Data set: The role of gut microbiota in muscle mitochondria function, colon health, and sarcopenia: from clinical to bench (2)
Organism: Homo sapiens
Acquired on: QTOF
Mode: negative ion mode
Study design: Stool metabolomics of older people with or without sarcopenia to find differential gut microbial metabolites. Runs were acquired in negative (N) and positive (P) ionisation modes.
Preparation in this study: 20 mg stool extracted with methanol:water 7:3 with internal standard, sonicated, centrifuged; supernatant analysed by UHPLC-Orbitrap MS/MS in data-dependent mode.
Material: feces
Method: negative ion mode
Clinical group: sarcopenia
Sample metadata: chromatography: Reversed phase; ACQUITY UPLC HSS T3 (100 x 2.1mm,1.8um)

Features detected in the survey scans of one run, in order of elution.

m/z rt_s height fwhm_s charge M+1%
363.941 226 3.7e2 4 - -
400.036 226 3.0e2 2 - -
203.832 227 5.8e2 20 - -
243.124 227 3.3e2 4 - -
135.045 227 2.7e2 4 - -
347.149 227 5.3e2 2 - -
309.134 227 4.6e2 3 - -
313.071 227 4.0e2 2 - -
983.989 227 3.1e2 9 - -
267.066 227 3.0e2 3 - -
223.844 228 7.6e2 66 - -
315.087 228 6.2e2 3 - -
244.064 228 3.4e2 2 - -
209.045 228 1.0e3 3 - -
222.952 228 8.6e2 51 - -
137.025 228 7.4e2 3 - -
493.243 228 5.1e2 6 - -
157.087 229 9.1e2 29 - -
217.851 229 4.1e2 10 - -
514.892 229 3.1e2 3 - -
141.017 230 6.7e2 52 - -
163.040 230 6.6e2 3 - -
258.819 230 3.7e2 12 - -
291.988 230 2.4e2 4 - -
305.106 230 8.8e2 5 - -
391.185 230 6.0e2 2 - -
219.124 230 3.6e2 13 - -
268.953 230 2.6e2 7 - -
141.842 230 2.4e2 4 - -
201.025 231 3.7e2 6 - -
256.822 231 3.3e2 12 - -
225.112 231 1.1e3 3 - -
283.155 231 9.4e2 3 - -
195.066 231 8.8e2 3 - -
243.898 231 5.9e2 11 - -
173.013 231 2.8e2 2 - -
209.949 232 9.5e2 51 - -
485.181 232 5.2e2 2 - -
361.223 232 3.5e2 4 - -
194.956 232 3.3e2 4 - -
243.160 232 7.5e2 3 - -
231.123 232 4.1e2 7 - -
203.129 233 2.7e2 5 - -
248.093 233 4.8e2 2 - -
350.160 234 9.1e2 3 - -
233.092 234 8.9e2 3 - -
1036.993 234 3.1e2 12 - -
267.065 234 2.9e2 2 - -
385.907 235 6.3e2 6 - -
349.941 235 6.2e2 2 - -
247.058 235 1.1e3 5 - -
263.024 235 4.7e2 4 - -
331.974 235 3.2e2 3 - -
343.082 236 9.3e2 3 - -
92.027 236 9.2e2 4 - -
405.041 236 6.3e2 3 - -
225.011 236 6.3e2 3 - -
586.068 236 5.7e2 3 - -
300.971 236 4.3e2 3 - -
429.086 236 4.1e2 3 - -
341.066 236 3.6e2 4 - -
280.003 236 3.6e2 4 - -
474.025 236 1.1e3 3 - -
467.032 236 9.2e2 3 - -
369.067 236 9.2e2 3 - -
328.993 236 9.1e2 4 - -
301.975 236 7.0e2 4 - -
238.980 236 5.0e2 4 - -
166.834 236 4.1e2 3 - -
459.977 236 4.0e2 3 - -
483.001 236 3.1e2 3 - -
265.998 237 1.1e3 4 - -
386.045 237 9.1e2 3 - -
323.901 237 8.0e2 4 - -
158.847 237 7.3e2 5 - -
93.035 237 6.6e2 4 - -
370.881 237 5.8e2 3 - -
292.925 237 4.8e2 4 - -
392.098 237 3.9e2 2 - -
519.150 237 3.9e2 2 - -
610.113 237 3.9e2 2 - -
167.035 237 3.8e2 3 - -
313.016 237 2.7e2 3 - -
290.928 237 7.0e2 4 - -
307.118 237 4.6e2 4 - -
372.878 237 4.3e2 3 - -
398.023 237 3.8e2 4 - -
147.046 237 3.4e2 2 - -
323.044 238 4.8e2 4 - -
125.097 238 3.8e2 2 - -
289.921 238 2.8e2 4 - -
322.134 238 8.7e2 2 - -
572.172 238 4.7e2 2 - -
347.185 239 1.1e3 3 - -
650.033 239 4.1e2 2 - -
545.154 239 3.8e2 2 - -
585.163 239 6.9e2 3 - -
351.938 239 4.3e2 2 - -
359.136 240 9.7e2 2 - -
261.161 240 8.0e2 5 - -
